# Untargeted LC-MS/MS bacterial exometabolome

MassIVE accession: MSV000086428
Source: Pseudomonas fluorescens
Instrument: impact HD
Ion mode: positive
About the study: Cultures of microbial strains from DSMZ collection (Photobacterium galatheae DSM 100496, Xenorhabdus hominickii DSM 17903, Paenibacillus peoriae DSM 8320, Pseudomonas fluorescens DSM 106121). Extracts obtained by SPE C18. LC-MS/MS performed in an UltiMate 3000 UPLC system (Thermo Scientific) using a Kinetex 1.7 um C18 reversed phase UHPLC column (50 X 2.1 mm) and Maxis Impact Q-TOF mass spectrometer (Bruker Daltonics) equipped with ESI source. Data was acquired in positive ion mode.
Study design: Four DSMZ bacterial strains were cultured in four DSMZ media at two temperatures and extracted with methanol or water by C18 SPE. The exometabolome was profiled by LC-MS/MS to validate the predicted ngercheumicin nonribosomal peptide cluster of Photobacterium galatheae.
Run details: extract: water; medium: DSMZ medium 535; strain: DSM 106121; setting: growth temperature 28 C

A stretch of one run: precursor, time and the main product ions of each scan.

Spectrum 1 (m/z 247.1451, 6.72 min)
124.0473|100
184.8613|25
148.0515|25
165.0816|13
125.0498|10
80.8986|9
104.9492|9
107.9219|7
167.0453|6
185.8619|5

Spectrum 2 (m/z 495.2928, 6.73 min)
495.2961|100
184.8589|17
413.2565|11
104.9476|6
301.1251|5
414.2554|5
329.2247|4
185.8609|4
186.9672|3
160.9831|3
162.0155|2
293.1185|2
284.1067|2
307.0803|2
147.0817|2
307.1401|2

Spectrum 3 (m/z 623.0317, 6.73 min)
623.0299|100
540.0004|97
477.9815|46
558.0121|37
475.9883|26
184.8593|24
455.9785|23
393.9572|19
413.9683|17
415.9651|13
331.9398|13
541.0078|11
351.9473|9
457.9774|7
242.8283|7
329.9449|7
621.3958|6
247.9107|6
289.9248|6
185.8586|6
349.9468|5
284.8002|5

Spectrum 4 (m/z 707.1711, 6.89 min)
707.1718|100
357.0564|20
551.3259|17
607.3936|14
663.4545|13
223.0383|12
563.5043|12
355.0605|11
284.7945|10
299.0461|10
552.3333|10
346.7722|9
664.4551|9
361.0094|8
495.2591|8
163.9740|8
705.4269|7
185.8605|7
301.0396|7
286.9896|7
225.0348|7
430.0890|7

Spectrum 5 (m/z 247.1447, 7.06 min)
124.0470|100
148.0512|25
184.8605|17
165.0807|14
104.9484|9
162.9973|5

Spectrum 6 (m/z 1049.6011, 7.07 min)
1049.6046|100
466.7373|5
268.9805|5

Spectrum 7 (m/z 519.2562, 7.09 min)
519.2570|100
517.4599|8
184.8586|7
104.9490|4
516.3945|3
517.3762|3
123.0770|3
516.4354|2
459.4035|2
186.9627|2
226.8565|1
291.1474|1
107.9243|1
266.8726|1
146.9734|1
175.0086|1
185.8588|1
255.1095|1
459.2698|1

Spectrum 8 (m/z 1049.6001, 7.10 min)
1049.1033|100
1049.6008|89

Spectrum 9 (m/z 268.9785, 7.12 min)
104.9487|100
184.8578|14
186.9645|10
107.9231|5

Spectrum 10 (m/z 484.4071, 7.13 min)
484.4071|100
184.8575|19
123.0015|10
195.0700|9
104.9485|8
482.3908|6
277.2202|6
343.2151|6
132.9498|6
162.8728|6
197.0500|6
181.0536|5
284.7965|5
80.9003|5
255.0965|5
481.2676|5
182.8676|4
343.1053|4
251.1102|4
283.2507|4
482.2822|4

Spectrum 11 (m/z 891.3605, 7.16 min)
891.3617|100
415.1356|6
184.8602|2
416.1390|1
455.2149|1
519.2533|1
325.1444|1
266.8660|1
229.0514|1
242.8216|1
889.4547|1
173.0448|1

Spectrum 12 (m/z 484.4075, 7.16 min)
484.4069|100
184.8599|16
162.0161|5
104.9491|5
181.0505|4
123.0028|3
284.7921|3
177.0593|3
176.0344|3
482.2385|2
253.0895|2
482.3956|2
251.1065|2
175.0044|2
223.0673|2
220.0410|2
225.0517|2
228.2068|2
262.8450|2
207.0716|2

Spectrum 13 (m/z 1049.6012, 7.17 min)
1049.5997|100
891.3801|6

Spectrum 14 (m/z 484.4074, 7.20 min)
484.4059|100
184.8585|9
162.8735|5
123.0009|3
186.9633|2
196.9633|2
481.2486|2
482.3878|2
197.0473|2
323.1473|2
181.0553|2
185.8612|2
175.0043|2
137.0576|2
180.8878|2
337.1000|2
105.0086|2
172.9500|2
295.1340|2
311.1195|2
256.2427|2
353.1867|2

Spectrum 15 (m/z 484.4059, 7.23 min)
484.4089|100
184.8586|11
104.9469|6
237.0842|5
481.2388|4
284.8013|3
80.9001|3
162.8706|3
162.0245|2
181.0514|2
341.1720|2
318.1992|2
165.0224|2
186.9647|2
185.8590|2
237.1259|2
262.8457|2
353.1816|2
251.1185|2
482.3039|2
482.2468|2
221.0890|2

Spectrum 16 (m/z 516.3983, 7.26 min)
516.4005|100
184.8589|27
186.9661|21
185.8597|10
104.9487|9
162.0187|9
266.8787|8
223.1435|8
123.0014|7
444.3730|7
179.0387|6
268.9760|6
125.0215|6
186.8592|6
155.9828|6
514.4465|6
294.2199|5
513.5048|5
195.0692|5
325.1409|5
513.2672|5
353.1536|5

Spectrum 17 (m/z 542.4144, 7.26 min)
542.4161|100
184.8575|6
320.2383|4
104.9478|4
263.1411|3
176.0342|3
181.0535|2
186.9658|2
237.0865|2
235.1096|2
256.2449|2
295.1363|2
102.9706|2
311.2755|2
80.8979|2
540.5293|2
284.2712|2
122.9991|2
241.1325|1
321.2415|1
251.1106|1
200.8391|1

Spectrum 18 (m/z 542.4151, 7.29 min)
542.4157|100
184.8609|14
256.2405|8
162.0189|5
540.5300|5
263.1428|5
311.2781|5
539.3132|4
317.1785|4
181.0523|4
176.0311|4
320.2443|4
317.2033|3
351.1942|3
481.2762|3
355.9041|3
539.4440|3
472.4132|3
123.0755|3
241.1327|3
325.1520|3
284.2771|3

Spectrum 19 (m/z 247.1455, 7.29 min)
124.0478|100
148.0525|40
104.9481|17
184.8610|13
80.8989|11
166.9751|9
107.0168|7
162.0158|6
165.0831|6
189.0834|6
102.0505|5

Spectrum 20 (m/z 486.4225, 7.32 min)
486.4237|100
484.4046|21
184.8587|12
175.0018|5
323.1364|4
284.7926|4
104.9480|3
186.9626|2
156.9530|2
162.8742|2
251.1040|2
266.8661|2

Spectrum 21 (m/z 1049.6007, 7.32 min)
1049.6013|100
590.9393|3

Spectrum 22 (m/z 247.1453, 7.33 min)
124.0473|100
148.0523|21
107.0178|11
104.9488|10
184.8616|9
166.9786|8
125.0526|6
189.0870|5
165.0816|5

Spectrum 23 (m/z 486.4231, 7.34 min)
486.4232|100
484.4055|15
184.8605|8
104.9504|4
162.0175|3
176.0359|3
323.1436|2
162.8726|2
181.0483|2
175.0062|2
284.7961|2
223.0774|2
242.8228|1
483.2902|1
185.8598|1
315.1706|1
343.2097|1
266.8738|1
88.0266|1
339.1584|1
429.2537|1
353.1805|1

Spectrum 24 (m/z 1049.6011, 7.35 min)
1049.6008|100
508.3105|5
104.9490|4

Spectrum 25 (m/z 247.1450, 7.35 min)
124.0479|100
148.0513|22
165.0839|12
184.8591|11
104.9485|9
125.0483|7

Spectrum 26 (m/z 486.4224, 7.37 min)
486.4231|100
484.4086|12
184.8603|8
323.1432|3
175.0034|2
104.9473|2
162.8757|2
176.0361|2
237.0903|2
483.3677|1
235.1053|1
137.0188|1
162.0141|1
123.0040|1
261.0644|1

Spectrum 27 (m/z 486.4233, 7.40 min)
486.4228|100
484.4073|18
184.8591|11
176.0348|6
175.0007|4
104.9503|4
237.1237|4
323.1447|3
284.7935|3
186.9673|3
302.8408|2
162.0143|2
271.0954|2
193.0554|2
163.0337|2
204.9460|2
180.9928|2
371.1305|2
405.2437|2

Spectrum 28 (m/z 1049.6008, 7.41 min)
1049.6021|100
1047.5737|4
387.1972|4
385.2070|3

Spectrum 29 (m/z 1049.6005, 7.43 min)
1049.5990|100
943.4745|3

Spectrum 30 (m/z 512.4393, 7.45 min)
512.4410|100
510.4235|45
184.8602|16
186.9663|12
283.2458|10
175.0045|8
123.0023|7
203.0007|6
104.9453|6
137.0177|5
256.2366|5
315.1756|5
145.0229|4
347.1338|4
311.1273|4
181.0575|4
309.1563|4
176.0345|4
173.0506|3
160.9819|3
279.1765|3

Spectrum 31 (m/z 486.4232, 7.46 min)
486.4244|100
184.8600|4
183.0334|2
484.4087|1
175.0032|1
186.9644|1
104.9498|1
123.0010|1
302.8443|1
242.8265|1
162.0166|1
483.2411|1
177.0594|1
176.0373|1
251.1421|1
231.1520|1
146.9687|1
284.7928|1
302.0539|1

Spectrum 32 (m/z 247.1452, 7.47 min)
124.0469|100
104.9489|28
148.0524|25
125.0493|13
83.0119|9
166.9781|8
165.0793|8
82.8969|7
80.9005|7
149.0532|7
184.8562|6
162.0142|6
107.0203|5
96.8791|5

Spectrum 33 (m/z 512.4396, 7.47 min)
512.4392|100
510.4230|11
184.8599|8
104.9504|7
186.9679|7
181.0516|6
256.2440|6
268.9780|6
257.2482|5
235.0985|4
132.9529|3
283.2465|3
193.0494|3
371.1536|3
295.1382|3
175.0028|3
509.2508|3
107.9264|3
123.0030|3
146.9677|2
176.0332|2
160.9832|2

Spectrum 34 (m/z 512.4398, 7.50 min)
512.4393|100
184.8628|4
256.2404|4
510.4255|3
186.9641|3
104.9477|2
267.1069|2
162.0175|2
123.0017|2
268.9769|2
509.2621|2
237.0873|2
132.9506|2
176.0347|2
266.8738|2
181.0548|2
245.0580|1
449.2751|1
293.1349|1
209.1613|1
225.0434|1

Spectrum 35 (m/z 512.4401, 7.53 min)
512.4400|100
104.9489|5
256.2423|4
184.8616|3
186.9666|3
283.2429|2
510.4239|2
132.9505|1
268.9770|1
122.9976|1
427.2369|1
162.0166|1
510.3187|1
193.0490|1
217.0575|1
349.2282|1
176.0336|1
105.9547|1
215.0106|1

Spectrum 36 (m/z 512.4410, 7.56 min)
512.4410|100
184.8612|3
510.4241|3
256.2422|1
186.9669|1
283.2434|1
433.2866|1
175.0034|1
235.1079|1
251.1030|1
123.0045|1
291.1404|1
255.1123|1
304.2418|1
257.2531|1
197.0476|1
237.0864|1
268.9796|1
377.1442|1
279.1368|1
283.0936|1
267.1360|1

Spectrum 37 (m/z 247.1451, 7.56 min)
124.0474|100
104.9486|24
148.0519|20
184.8605|13
107.0176|12
80.9006|12
82.8944|10
165.0825|9
125.0511|8
166.9761|6
108.0198|5

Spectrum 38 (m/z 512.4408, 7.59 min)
512.4415|100
283.2420|3
184.8587|3
256.2437|2
186.9679|2
268.9758|2
104.9494|2
162.0181|2
266.8741|1
235.1110|1
123.0019|1
102.0563|1
177.0587|1
209.9171|1
175.0015|1
165.0550|1
217.0681|1
323.1311|1
197.0523|1
223.0730|1
284.2535|1
193.9966|1

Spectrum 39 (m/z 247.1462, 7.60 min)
124.0479|100
148.0501|23
166.9733|13
104.9497|12
189.0834|11
184.8608|9
165.0802|8
185.8593|5
82.8964|4

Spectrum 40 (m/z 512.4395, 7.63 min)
512.4397|100
186.9636|3
268.9746|2
184.8595|2
176.0349|2
256.2446|2
104.9473|2
509.2599|2
283.2476|2
132.9514|1
146.9706|1
292.1473|1
321.1843|1
172.9911|1
197.0500|1
209.0534|1
148.9768|1
191.0395|1
235.0975|1
244.9299|1
137.0215|1
123.0007|1

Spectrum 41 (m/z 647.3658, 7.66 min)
647.3654|100
337.0908|6
588.5444|5
587.5451|4
486.4190|4
184.8588|4
176.0354|4
645.4351|4
244.9339|3
645.5518|3
519.2635|3
175.0028|3
585.5279|2
217.0526|2
172.9500|2
266.8693|2
209.9205|2
198.9764|2
104.9471|2
645.3348|2
123.0029|2
137.0258|2

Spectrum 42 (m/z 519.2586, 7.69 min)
519.2576|100
104.9498|7
516.4602|5
517.4748|5
517.3488|3
175.0055|3
123.0753|2
186.9675|2
184.8584|2
444.3808|2
123.0017|2
517.2708|2
291.1012|2
268.9790|2
371.1535|2
299.1467|2
196.9662|2
437.2010|2
223.0665|1
255.0391|1
399.1980|1
461.2160|1

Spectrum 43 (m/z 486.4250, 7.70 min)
486.4236|100
184.8601|25
323.1376|18
176.0359|17
255.1064|10
163.0179|10
132.9457|10
175.0027|10
193.0577|9
429.2104|8
283.0949|7
343.2116|7
160.9866|7
324.1392|7
205.0305|6
221.0885|6

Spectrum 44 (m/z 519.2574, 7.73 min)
519.2576|100
517.3698|6
104.9491|5
123.0765|5
517.4667|5
186.9669|3
516.4570|3
444.3785|2
176.0341|2
184.8610|2
445.3880|2
175.0060|2
353.1451|2
132.9496|2
320.2394|1
437.1981|1
517.2865|1
197.0516|1
516.3965|1
237.0918|1
349.1829|1
447.3959|1

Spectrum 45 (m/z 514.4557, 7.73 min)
514.4568|100
512.4415|44
186.9651|10
283.2488|8
256.2483|6
184.8584|4
104.9464|4
268.9801|4
179.0377|3
123.0766|3
176.0330|3
132.9507|3
209.0499|3
189.0168|3
193.0577|2
253.1176|2
162.0137|2
511.4070|2
285.0905|2
277.1238|2
166.9749|2
183.0340|2

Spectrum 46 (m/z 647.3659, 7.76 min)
647.3657|100
608.4199|5
587.5516|3
175.0043|2
645.5518|2
644.5347|2
104.9496|1
645.3558|1
137.0265|1
329.1398|1
107.0382|1
197.0534|1
238.0858|1
609.4282|1
645.4998|1
122.9979|1
209.0512|1
515.2487|1
207.0703|1
268.9791|1
588.5530|1
337.0909|1

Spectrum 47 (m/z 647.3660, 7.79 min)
647.3664|100
608.4195|17
645.4779|5
587.5444|5
609.4227|4
337.0923|3
176.0392|3
104.9489|2
162.0168|2
186.9654|2
559.5136|2
189.0262|2
317.1616|2
231.0374|2
329.1345|2
644.5346|2
123.0008|2
343.2350|2
333.1208|2
481.2406|2
319.1347|1
237.0941|1

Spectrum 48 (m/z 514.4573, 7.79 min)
514.4561|100
186.9659|6
512.4467|6
256.2448|6
184.8631|5
104.9481|5
444.3756|4
176.0358|3
266.8735|3
325.1505|2
132.9495|2
183.0331|2
195.0710|2
156.9529|2
511.3109|2
268.9806|2
137.0176|2
295.1070|2
123.0026|1
162.0166|1
244.9313|1
160.9864|1

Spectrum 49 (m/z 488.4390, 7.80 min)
488.4391|100
184.8593|14
323.1431|13
176.0342|13
104.9507|13
186.9683|12
160.9829|10
197.0498|8
90.9324|8
123.0009|8
175.0023|8
485.3525|6
199.1805|5
81.0225|5
132.9529|5
289.0695|5
485.2605|5
319.0659|5
194.0022|4
279.1017|4
433.2921|4
163.0013|4

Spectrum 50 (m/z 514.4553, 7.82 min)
514.4551|100
186.9678|10
104.9472|7
268.9761|6
123.0013|5
512.4419|5
256.2415|4
512.5032|3
175.0024|3
107.9267|3
184.8570|3
257.2482|3
209.0494|3
331.1664|2
255.1020|2
283.2432|2
276.1410|2
165.0186|2
219.0716|2
217.0595|2
279.1411|2
195.0685|2

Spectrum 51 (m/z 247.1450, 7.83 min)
124.0469|100
148.0511|34
104.9503|15
80.8992|12
83.0107|11
166.9792|8
165.0807|6
189.0853|6
125.0470|5

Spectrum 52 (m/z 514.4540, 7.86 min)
514.4556|100
186.9655|20
184.8579|17
512.4464|16
104.9502|16
181.0524|9
197.0541|9
123.0757|8
437.2151|8
251.1062|7
268.9789|6
256.2491|6
239.1044|6
175.0031|5
283.2384|5
511.2385|5
512.4911|5
275.1426|5
193.0572|5
511.1986|5
355.0045|4
357.1151|4

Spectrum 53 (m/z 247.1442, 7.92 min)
124.0471|100
148.0510|23
184.8576|12
104.9477|12
165.0811|9
107.0175|9
80.8989|8
166.9827|5
82.8955|5

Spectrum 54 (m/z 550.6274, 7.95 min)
550.6257|100
298.3332|2
337.0948|2
104.9481|2
184.8573|2
107.9264|2
293.1540|2
181.0528|1
132.9475|1
339.1191|1
293.0815|1
223.0676|1
193.0510|1
325.1922|1
299.1811|1
481.1936|1
548.6074|1
147.0079|1
548.3799|1
251.1062|1
385.2581|1
162.0197|1

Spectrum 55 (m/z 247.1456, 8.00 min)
124.0478|100
148.0535|26
165.0813|13
80.8997|12
104.9511|9
83.0130|7
107.0195|5

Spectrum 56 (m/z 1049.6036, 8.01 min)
1049.1030|100
1049.6104|86
1050.1014|43
1049.9602|5

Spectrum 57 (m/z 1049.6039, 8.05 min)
1049.6062|100
176.0372|5

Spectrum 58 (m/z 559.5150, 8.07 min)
559.5144|100
557.4931|7
104.9475|7
519.2631|4
123.0018|3
237.0912|3
181.0552|3
486.4172|3
162.0158|3
395.1445|3
123.0759|3
175.0012|3
557.4274|2
379.1621|2
118.9361|2
146.9692|2
132.9500|2
165.0232|2
228.9603|2
478.9910|2
485.2310|2
557.3841|2

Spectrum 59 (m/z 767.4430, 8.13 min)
685.4359|100
686.4404|46
687.4406|13
102.0843|8
520.2634|5
765.4236|5
104.9483|5
519.2625|4
186.9666|4
268.9762|4

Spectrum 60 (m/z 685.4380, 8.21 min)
685.4382|100
